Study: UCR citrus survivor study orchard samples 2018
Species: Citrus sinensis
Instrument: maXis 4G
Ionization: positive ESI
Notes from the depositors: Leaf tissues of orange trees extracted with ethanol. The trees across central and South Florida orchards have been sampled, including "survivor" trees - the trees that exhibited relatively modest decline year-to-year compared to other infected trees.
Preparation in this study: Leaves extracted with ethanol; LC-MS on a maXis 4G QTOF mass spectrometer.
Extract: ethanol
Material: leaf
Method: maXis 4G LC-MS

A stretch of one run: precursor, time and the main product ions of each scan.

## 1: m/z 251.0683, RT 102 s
# Product m/z	rel_int
87.0076	4
91.0526	12
98.0310	4
99.0431	5
102.0565	7
104.0366	16
107.0491	13
107.0857	4
118.0661	6
120.0816	100
121.0853	10
128.0485	8
134.0440	6
137.0993	4
146.0616	10
150.0559	5
153.0937	4
161.0559	4
164.8693	4
166.0902	12
174.9655	4
184.0609	5
187.1474	6
188.0702	38
189.0919	4
192.0653	8
195.0708	13
206.0822	85
207.0797	11
215.0595	4
219.0260	5
224.2003	6
234.0547	4
234.0815	4
238.0799	5
251.0696	39

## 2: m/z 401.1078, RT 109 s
# Product m/z	rel_int
85.0268	2
86.0986	2
97.0281	2
117.0341	2
129.1020	3
134.0386	3
145.0294	20
146.0310	6
147.1173	3
149.0589	3
151.0405	2
153.0513	2
155.1080	4
161.0946	2
177.0538	100
178.0581	8
189.1249	4
205.0842	2
205.1126	2
207.0655	8
207.1400	5
211.0894	2
225.1522	3
227.0538	2
231.0499	2
233.1519	2
271.0401	2
315.1075	3
357.1149	3
381.1363	2
384.1534	2
392.0939	3
399.1279	7
399.1559	4
399.2126	2
401.1057	36

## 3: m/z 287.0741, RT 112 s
# Product m/z	rel_int
85.0293	3
87.0610	3
98.9809	3
99.0401	3
105.0329	2
131.0513	2
135.0490	4
137.0282	2
141.0863	2
149.0212	2
157.0564	2
158.9952	2
159.0406	2
164.0461	2
170.0891	2
172.1214	2
173.0556	2
185.0331	3
185.0601	4
187.0396	3
187.0726	4
188.0718	2
203.0712	2
205.0325	2
211.9732	2
223.0286	2
229.0872	10
242.0818	3
249.1721	2
256.0446	2
259.0399	2
259.0634	2
261.1439	2
264.0535	3
271.0563	3
287.0736	100

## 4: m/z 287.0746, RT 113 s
# Product m/z	rel_int
98.9791	2
115.0358	2
116.0728	2
121.1051	4
125.9836	2
140.0021	2
143.1163	2
149.0955	2
160.0413	3
163.1000	3
167.0747	2
169.0649	2
171.0292	2
174.9901	2
175.1234	3
178.0856	2
182.0695	2
188.8304	3
189.1328	2
197.0423	3
199.0387	2
200.1106	2
207.0655	3
221.0671	3
223.0142	2
229.0856	13
229.1348	2
235.0633	2
240.0994	5
243.1503	3
254.0443	2
265.0682	4
268.9947	2
274.0749	3
285.1746	2
287.0747	100

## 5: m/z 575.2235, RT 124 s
# Product m/z	rel_int
81.0331	4
119.0491	9
146.0603	24
147.0441	17
148.0403	6
148.0746	5
160.0763	5
164.0704	4
175.0397	45
176.0429	7
176.0712	27
177.0506	6
179.0707	4
188.0980	6
189.1023	50
190.1072	7
207.0651	100
207.1133	30
208.0700	15
208.1171	9
219.0657	5
234.1097	14
243.1657	5
249.1268	5
300.0581	4
324.1192	6
345.2422	7
349.1400	22
351.1045	7
352.1195	6
413.0909	4
427.1163	6
557.2168	41
558.2183	16
573.2396	18
575.2239	99

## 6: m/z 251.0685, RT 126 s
# Product m/z	rel_int
76.0194	15
81.0345	13
96.9972	11
97.0343	21
98.9734	11
103.0560	15
106.0742	10
107.0874	15
115.0535	9
120.0799	11
128.0658	19
129.0712	20
132.0871	10
137.0577	12
137.0978	11
141.0695	15
144.9997	14
145.0467	10
148.0760	15
155.0696	12
155.0874	15
156.0837	8
159.0792	12
159.1174	13
163.0363	10
169.9131	12
170.9967	13
193.0781	10
204.1411	10
209.0743	20
210.9959	14
212.0768	11
221.1284	11
232.0770	15
249.1072	16
251.0706	100

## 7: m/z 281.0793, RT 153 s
# Product m/z	rel_int
81.0701	10
93.0328	9
107.0492	25
109.0247	12
112.0582	11
121.0642	9
121.1068	10
122.0553	14
132.0192	10
133.1022	8
145.0492	10
147.0412	11
150.1039	9
153.0129	10
158.9927	11
162.9643	9
174.0838	9
182.0400	14
182.0755	11
186.0723	11
189.0556	9
192.1028	9
202.9794	9
207.0019	10
211.0549	9
221.0343	11
222.1836	10
228.9938	14
230.1002	9
243.0451	11
251.0843	11
259.0263	9
261.0909	20
263.1852	9
268.0331	9
281.0812	100

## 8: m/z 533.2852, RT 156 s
# Product m/z	rel_int
119.0482	5
121.1006	4
133.1029	3
135.0781	4
145.0296	9
145.0536	3
147.0442	8
147.1181	3
157.1001	3
160.0766	10
161.0801	4
163.0396	3
175.0385	9
176.0436	2
177.0543	20
178.0587	4
179.1038	2
187.1144	3
191.1065	3
201.0551	3
205.1339	3
207.0667	34
208.0675	3
227.0678	3
259.0988	22
260.0969	4
303.2307	3
308.1645	2
321.2433	4
339.2528	5
369.1207	7
515.1479	3
530.2172	3
531.2446	3
531.2723	3
533.2862	100

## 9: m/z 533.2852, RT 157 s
# Product m/z	rel_int
85.0291	4
107.0855	3
121.1006	5
125.0597	2
127.0416	3
131.0883	2
137.0580	3
145.0272	5
146.0583	3
147.0449	13
151.0416	3
157.1039	3
160.0747	18
163.1068	3
167.1083	3
175.0387	15
176.0448	3
177.0545	32
178.0593	5
191.1112	3
201.0521	2
205.1352	5
207.0660	43
208.0679	6
259.0980	23
260.1004	3
292.0701	3
303.2351	2
325.1151	2
353.1035	4
369.1211	6
496.1733	2
514.1835	2
515.1647	4
531.1136	3
533.2853	100

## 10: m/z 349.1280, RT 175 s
# Product m/z	rel_int
123.0850	1
126.9980	3
130.0670	1
137.0606	3
139.1213	2
145.9780	2
149.0708	2
150.0582	2
154.0726	2
157.0362	1
162.9901	1
176.1518	2
177.0513	1
179.0697	1
182.0810	3
202.1066	2
203.0889	1
206.1365	1
207.0648	4
208.0956	2
217.0166	2
218.0922	1
245.0392	2
245.1140	39
246.1196	8
260.1411	1
266.1134	2
280.1001	1
293.0921	1
317.0468	2
329.1549	1
330.9960	1
332.0538	5
346.9352	2
347.0771	6
349.1279	100

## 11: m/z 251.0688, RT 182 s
# Product m/z	rel_int
81.0706	11
87.0051	8
89.0241	13
99.9768	6
127.0389	13
135.1190	16
136.1092	9
157.0657	5
157.0964	13
161.0138	7
166.0850	11
168.9840	11
173.0101	24
174.9673	16
177.0048	16
181.1190	11
183.1149	8
191.1057	8
195.0679	8
208.9993	11
209.0861	9
220.0682	16
235.1718	12
245.0005	9
245.9997	11
251.0686	100

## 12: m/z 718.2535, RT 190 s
# Product m/z	rel_int
121.0651	10
127.0403	7
131.0487	19
137.0598	29
146.0599	6
147.0431	7
149.0600	12
151.0392	32
163.0756	11
164.0781	8
167.0698	17
173.0597	7
176.0468	6
177.0553	53
178.0581	12
181.0500	11
181.0854	8
191.0705	89
192.0703	11
193.0779	5
203.0702	11
207.0666	33
209.0816	94
210.0849	15
223.0410	15
225.0838	6
229.0865	20
231.0661	5
263.0900	16
295.0970	6
312.0913	8
325.1071	6
355.1212	13
369.1322	9
387.1442	100
388.1487	25

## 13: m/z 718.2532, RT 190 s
# Product m/z	rel_int
131.0466	6
135.0807	6
137.0599	38
145.0280	13
149.0598	14
151.0396	55
155.0657	5
163.0731	8
167.0681	12
175.0376	12
177.0562	41
181.0493	19
181.0878	13
189.0921	6
191.0706	100
195.0602	6
203.0731	6
204.0759	5
207.0668	48
208.0675	6
209.0814	91
210.0836	22
223.0416	14
229.0827	8
235.1066	6
259.0978	7
263.0910	19
273.1490	6
307.0900	6
312.0957	8
337.1155	9
355.1199	15
367.0941	7
369.1263	9
387.1454	98
388.1495	21

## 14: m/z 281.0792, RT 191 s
# Product m/z	rel_int
98.9771	13
106.0361	30
107.0831	12
112.9918	12
121.0611	12
121.0998	14
123.1211	17
125.0942	14
125.1341	12
131.0498	10
135.1162	15
140.9851	12
143.0851	12
145.0980	14
146.0322	12
152.9777	10
153.1321	14
157.0590	9
158.0580	10
163.0404	13
173.0139	11
184.0947	16
186.1013	13
194.0229	11
199.0380	12
201.0109	12
214.0849	12
220.1438	10
221.1161	13
229.1242	10
238.0800	13
251.0210	10
251.1161	10
279.1292	23
279.1509	12
281.0767	100

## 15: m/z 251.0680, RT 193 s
# Product m/z	rel_int
105.0341	10
117.0713	9
127.0162	6
136.1100	8
138.1073	9
151.1108	9
170.9989	10
173.0946	12
174.9891	7
181.1136	11
182.1160	10
182.9987	10
185.0287	8
192.0835	9
193.0220	9
196.0785	8
203.0227	13
217.1565	10
233.1133	11
237.0248	15
245.0024	8
251.0706	100

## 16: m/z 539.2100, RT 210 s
# Product m/z	rel_int
121.0661	2
125.0585	2
127.0382	4
145.0299	2
149.0258	2
149.0983	3
167.0334	4
169.1011	2
189.1313	2
203.0302	2
207.0673	6
271.1276	4
281.0808	28
282.0865	2
283.0822	2
284.1034	2
288.0874	3
289.0598	2
299.0934	5
303.1668	2
391.1721	3
393.1544	6
394.1418	2
435.1640	13
436.1534	2
451.1790	2
453.1742	67
454.1783	15
455.1896	3
460.3312	2
497.2466	2
536.1274	2
536.2188	3
537.2260	5
537.2660	3
539.2118	100

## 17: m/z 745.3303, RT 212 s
# Product m/z	rel_int
115.0877	4
120.0816	2
125.0687	2
126.0581	2
137.0596	2
141.1025	3
146.0603	8
174.0552	13
175.0435	4
177.0550	5
191.0762	3
202.0507	6
207.0662	5
212.1395	8
288.1348	8
316.1277	7
317.1332	3
321.1255	3
338.1492	3
385.1875	4
413.1808	11
430.2098	3
480.1898	2
532.2609	4
549.2355	3
560.2442	3
577.2380	3
617.2643	3
620.2820	4
646.2953	3
674.2941	5
717.3374	27
718.3405	11
719.3382	3
743.1793	32
745.3297	100

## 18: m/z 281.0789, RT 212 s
# Product m/z	rel_int
93.0720	10
100.9750	9
105.0342	25
111.0792	20
113.0992	17
117.0447	13
121.0993	10
134.0612	4
145.0991	12
157.1042	16
173.0131	14
180.0208	23
183.0629	12
191.1169	12
193.0786	11
197.0955	11
203.1048	7
207.1765	9
211.0841	8
213.0434	12
218.9881	10
220.1398	15
233.1548	12
273.1517	12
277.0018	12
281.0767	100

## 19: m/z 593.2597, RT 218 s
# Product m/z	rel_int
85.0269	3
95.0848	4
109.0264	2
109.0656	2
119.0500	3
127.0397	4
135.1195	4
145.0292	2
147.0444	12
159.0281	2
161.1324	3
163.0767	2
175.0385	21
176.0429	5
179.0724	4
207.0296	4
207.0665	100
207.1394	2
208.0709	12
209.0696	3
209.1914	3
217.0844	2
287.0570	6
290.2570	2
298.0652	4
306.2457	2
323.1322	2
344.0801	6
348.1086	3
349.1457	3
351.1106	7
367.1553	7
368.1146	2
369.1184	15
590.2654	2
591.2487	2

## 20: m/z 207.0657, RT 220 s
# Product m/z	rel_int
77.0417	12
84.0373	9
85.0640	8
91.0573	14
98.9731	6
103.0566	7
119.0538	17
119.0846	9
121.0276	9
125.9848	9
127.0232	6
129.0139	4
132.0223	13
136.0551	6
147.0445	35
149.0206	7
150.0638	5
151.1072	8
163.0346	12
164.0465	9
175.0412	71
177.0555	6
179.0616	12
181.0844	10
190.0909	7
191.1743	12
192.0393	18
207.0675	100

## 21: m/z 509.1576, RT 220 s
# Product m/z	rel_int
135.1195	12
149.0990	7
153.0553	5
159.0485	5
187.0845	5
187.1623	4
192.0916	7
195.0555	5
197.0454	5
207.0642	9
208.1262	6
250.0995	5
251.0671	41
251.1263	6
252.0757	8
258.0775	5
259.0629	5
269.0805	16
281.0798	100
282.0836	27
283.0800	7
289.0580	8
299.0891	21
301.0634	8
311.0902	5
319.0293	6
345.0972	16
345.1619	5
346.1013	16
347.0755	5
349.1267	8
371.1793	6
372.1629	4
441.1669	5
507.2166	14
507.3190	5

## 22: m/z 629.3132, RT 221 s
# Product m/z	rel_int
121.1036	3
149.0604	3
159.1179	4
167.0692	11
177.0540	6
181.0521	3
207.0652	10
209.0824	6
211.0984	3
245.0673	3
289.0516	15
301.0679	3
308.0701	3
309.0708	3
363.2532	19
367.2793	3
381.2662	4
382.2692	5
474.2192	3
525.3028	3
541.3010	4
543.3077	9
545.3209	3
555.3185	3
569.3251	3
585.3182	18
586.3337	9
587.3424	8
588.3383	6
589.3676	3
609.2219	3
613.3188	4
626.3517	4
627.2380	3
627.2971	6
629.3156	100

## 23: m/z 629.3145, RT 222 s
# Product m/z	rel_int
121.0988	13
127.0381	11
140.0189	9
149.0962	20
159.1155	18
160.0731	17
167.0767	11
177.0538	10
177.0933	10
181.0507	24
197.1858	9
207.0665	32
209.0774	13
227.1402	10
231.1071	10
271.2462	9
289.0529	20
289.2514	14
290.0579	15
309.2787	15
363.2514	64
365.2694	9
381.2560	19
383.0699	9
383.2698	13
523.3025	12
525.3071	10
545.3331	13
585.3273	32
586.3204	10
587.3451	33
588.3423	15
597.3100	10
613.3169	11
627.2823	24
629.3188	100

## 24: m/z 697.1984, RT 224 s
# Product m/z	rel_int
85.0277	2
127.0388	2
175.0372	2
201.0550	2
207.0675	4
255.1382	2
318.0345	7
331.0779	5
333.0611	15
343.0473	11
359.0735	3
361.0540	18
362.0610	4
376.0797	4
389.1236	23
390.1226	5
391.1035	100
392.1071	25
393.1130	6
695.2227	4
695.2968	2
695.3522	4
697.1926	2

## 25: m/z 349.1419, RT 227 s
# Product m/z	rel_int
116.9816	4
123.0511	3
129.0641	5
135.0473	4
141.0197	4
150.0912	4
151.0426	8
157.0509	4
173.1303	4
177.0647	6
180.0788	5
181.0892	6
188.0935	4
204.1343	3
215.0827	10
218.0613	3
227.0578	8
228.1182	4
238.0837	5
255.1770	4
257.1270	4
257.2061	7
259.0995	4
261.0398	5
267.0974	5
271.0600	5
290.6810	6
302.0709	4
308.0932	4
313.2431	3
322.0432	4
335.2253	4
337.0930	7
347.1141	4
347.1935	4
349.1444	100

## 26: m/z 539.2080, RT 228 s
# Product m/z	rel_int
121.1009	3
147.1167	3
159.1165	2
174.0829	2
175.0425	3
207.0637	5
221.0815	3
260.1034	2
271.1463	3
273.0626	7
275.2014	3
281.0777	45
282.0809	5
288.0868	18
289.0832	2
289.1578	3
299.0890	4
304.0798	3
328.1534	3
332.0800	3
347.0851	3
391.1728	5
392.1755	3
393.1480	8
409.1851	3
435.1645	3
436.1627	4
453.1750	66
454.1758	7
455.1835	3
495.2110	3
536.1391	3
537.1422	3
537.2330	4
537.2682	4
539.2090	100

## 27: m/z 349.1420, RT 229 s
# Product m/z	rel_int
93.0686	9
107.0857	8
131.0847	5
136.0734	7
146.0392	8
169.1084	5
175.0399	7
187.0111	5
189.0428	5
205.1069	9
208.0971	7
209.1581	6
214.0642	7
215.0870	13
216.0483	8
231.0991	6
233.1501	7
239.0617	8
253.1098	8
266.1208	8
271.0639	8
271.1269	10
276.0262	8
286.1102	8
289.1112	10
289.1456	6
303.0461	6
304.0741	8
313.0775	6
317.0850	5
317.1250	8
319.1283	10
333.2843	7
347.0561	8
347.1262	6
349.1386	100

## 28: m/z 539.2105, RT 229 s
# Product m/z	rel_int
93.0685	4
105.0284	5
109.0282	7
109.0996	4
121.0994	4
131.0487	4
135.1139	4
173.1316	4
191.0706	5
207.0621	6
229.0867	4
267.1163	5
272.1616	5
273.1467	4
275.2033	11
276.2079	4
281.0782	80
282.0822	9
288.0838	17
290.0901	4
293.2111	15
299.0916	15
300.0928	4
339.1036	5
393.1482	4
405.1153	7
441.1750	4
453.1754	57
454.1793	12
477.2824	4
498.4898	4
507.4997	6
537.1369	4
537.2296	5
537.2999	4
539.2081	100

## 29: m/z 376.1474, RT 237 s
# Product m/z	rel_int
130.0647	31
131.0501	1
131.0697	3
151.1185	1
170.0223	1
170.0615	6
196.0366	1
205.0655	1
207.0436	1
208.0352	1
232.0905	1
233.0572	1
235.0402	1
248.0676	1
249.1138	1
269.1075	1
276.1014	1
286.0549	1
298.1185	1
300.0637	1
305.0868	1
314.1279	1
318.0742	1
324.1260	1
325.1185	1
331.0814	1
341.1330	1
347.1044	1
348.0964	1
350.1105	1
362.1129	1
362.1517	2
376.1472	100

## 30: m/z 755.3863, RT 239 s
# Product m/z	rel_int
81.0333	2
120.0805	3
137.0588	2
137.0957	4
137.1303	2
145.0508	3
147.0439	4
151.0775	5
159.0262	2
165.0917	100
166.0937	12
167.0716	2
167.1040	3
177.0516	3
177.0917	2
179.1079	3
203.1057	3
205.1190	3
207.0672	5
207.0981	3
271.0638	5
293.1018	5
337.2342	7
345.0605	2
347.0720	3
369.1239	2
376.1468	7
443.3062	3
489.3242	19
490.3279	14
491.3357	6
507.3315	8
709.3969	2
752.2909	2
752.4015	2
753.2656	2

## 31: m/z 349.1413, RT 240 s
# Product m/z	rel_int
98.9771	7
120.0822	5
120.9722	5
121.0998	7
131.0003	4
145.0250	5
147.1180	4
150.0869	5
175.1523	4
177.0567	5
179.9805	4
191.1790	6
201.0502	5
205.0483	5
207.0622	4
210.1099	5
236.9388	6
245.0905	3
247.1328	2
259.0917	5
260.1127	3
263.0896	7
274.0675	7
290.7698	7
291.1210	3
292.2568	7
302.1161	3
304.3722	5
319.1039	4
333.2367	6
347.0802	3
347.1459	7
347.2220	6
349.1433	100

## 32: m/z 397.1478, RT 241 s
# Product m/z	rel_int
109.0668	2
119.0424	2
121.1020	3
125.0571	2
135.1155	5
141.0601	2
145.0294	2
150.0948	2
165.0936	3
171.0240	2
176.1221	2
177.0573	2
187.0802	2
207.0630	9
217.9852	2
227.1001	2
229.0894	2
233.0577	2
241.0663	2
255.2181	2
277.1329	2
292.1119	2
293.1376	2
309.1897	2
325.0826	2
325.1232	21
336.2865	2
347.1336	2
364.1014	2
366.6792	2
369.1175	2
379.1887	2
381.1480	2
385.1255	2
395.3114	2
397.1500	100

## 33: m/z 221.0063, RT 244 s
# Product m/z	rel_int
80.8796	2
81.0689	2
95.0379	2
106.0752	2
107.0854	3
114.0373	2
116.0795	2
119.0912	2
121.1013	2
127.0190	29
128.0178	5
129.0164	45
130.0202	2
130.0776	2
133.0995	2
134.9563	1
142.9636	2
146.0611	2
158.9947	2
159.0697	2
161.9858	5
162.9905	3
163.9855	56
164.9874	4
165.9824	9
171.0213	2
174.9671	4
176.0626	2
176.1565	2
178.1328	1
180.0781	2
192.0580	2
202.1552	2
203.1872	4
219.0074	2
221.0076	100

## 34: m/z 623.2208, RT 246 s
# Product m/z	rel_int
117.0632	3
121.0646	68
122.0680	3
127.0405	3
131.0498	2
152.1082	12
153.1102	3
205.9459	2
207.0685	3
238.0488	8
247.9324	2
254.0789	11
255.0460	3
256.0597	2
269.9412	3
282.0744	67
283.0804	5
300.0848	3
311.9445	3
315.1670	2
328.0839	17
329.0846	4
331.9602	2
355.1490	2
400.1010	2
454.1077	4
462.1411	14
463.1398	4
472.1219	9
473.1237	4
503.1842	3
541.0168	2
592.1809	2
621.3219	3
621.7044	2
623.2234	100

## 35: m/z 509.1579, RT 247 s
# Product m/z	rel_int
91.0549	18
123.1154	7
145.0494	5
151.0423	13
157.1004	5
165.0903	47
176.0648	6
185.1186	6
199.0937	5
205.0936	6
206.0407	5
207.0677	5
229.0760	6
230.9687	5
239.0755	5
245.0651	6
245.1547	8
251.0688	59
251.1024	7
252.0709	6
259.0860	8
266.0904	6
269.0789	9
280.1014	6
281.0801	100
281.1381	6
282.0832	20
289.0504	6
293.2979	5
295.0503	6
299.0925	21
299.1705	5
315.1248	5
423.2891	6
471.7293	5
507.2208	80

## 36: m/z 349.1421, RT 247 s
# Product m/z	rel_int
81.0699	5
84.9586	5
93.0698	5
94.0732	5
111.1206	6
122.0252	5
122.0724	5
127.0436	5
134.1019	6
154.0192	5
155.1124	4
156.1104	6
159.0265	5
173.1420	6
181.0849	5
186.9925	5
189.0255	8
191.1066	8
198.0761	6
212.0679	5
215.1582	6
224.0752	5
227.1845	7
237.0858	6
243.0553	4
259.0963	6
262.0955	5
276.1815	4
284.9759	5
301.0594	5
304.2130	6
310.0924	5
321.0377	11
332.0345	5
347.0688	8
349.1434	100

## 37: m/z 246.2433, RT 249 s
# Product m/z	rel_int
85.0305	3
102.0898	2
106.0867	2
131.0486	9
140.9991	3
141.0734	3
143.0474	3
149.1342	2
155.1105	3
158.0860	3
159.0150	3
166.8321	2
169.0989	3
173.1147	2
176.0406	4
177.0502	4
185.0968	3
187.0162	3
187.0427	4
189.0559	58
189.1132	3
190.0594	13
201.0677	3
201.1268	4
203.1079	4
206.0374	3
211.0742	2
213.0924	2
214.0614	3
215.0838	2
227.1028	3
228.2379	3
229.0862	5
230.0921	2
246.2432	100

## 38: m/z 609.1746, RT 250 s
# Product m/z	rel_int
85.0276	6
107.0871	3
121.1001	5
135.1153	4
137.1348	3
163.1104	4
175.0387	2
176.0446	3
207.0680	7
227.1436	2
229.0910	2
231.1765	2
246.2536	2
253.1068	2
273.0632	2
281.0819	3
282.0753	3
289.0609	3
297.1942	2
301.0881	4
303.0869	7
305.2379	4
325.1298	2
328.0821	4
349.1429	30
350.1499	3
351.2148	27
352.2214	8
381.0953	100
382.0966	11
467.3019	8
468.3097	2
554.1217	2
563.3131	3
606.1943	4
607.2966	2

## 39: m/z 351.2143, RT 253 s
# Product m/z	rel_int
95.0713	8
113.0583	8
120.0835	6
133.0988	7
139.0087	5
163.0289	5
176.0437	9
178.0272	5
185.0145	8
196.0258	6
204.1366	7
216.1807	6
231.2070	6
233.1464	6
237.1139	7
238.0921	7
241.0511	7
241.1115	5
243.0761	11
249.1085	5
259.1017	6
267.9190	5
269.0818	6
279.0820	6
282.0823	7
292.0423	9
292.2311	7
294.2408	5
307.1596	8
311.9951	9
331.0499	12
340.9818	7
341.9981	6
349.1405	100
349.2023	21
351.2156	98

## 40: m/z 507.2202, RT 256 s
# Product m/z	rel_int
99.0435	2
107.0873	4
109.0321	4
121.0653	3
121.0996	4
126.9980	3
127.0375	3
137.0560	3
137.1337	2
166.1350	2
199.0718	4
203.1775	2
229.0526	4
229.0850	9
230.0810	2
251.0658	11
251.1198	3
259.0988	13
260.0963	3
260.1338	4
260.1741	2
261.1022	2
271.0393	4
281.0778	40
282.0847	6
282.1870	2
287.0378	6
289.0472	3
299.0895	8
335.1566	3
421.2281	5
463.1407	3
463.2323	13
464.2342	4
491.2351	2
507.2219	100
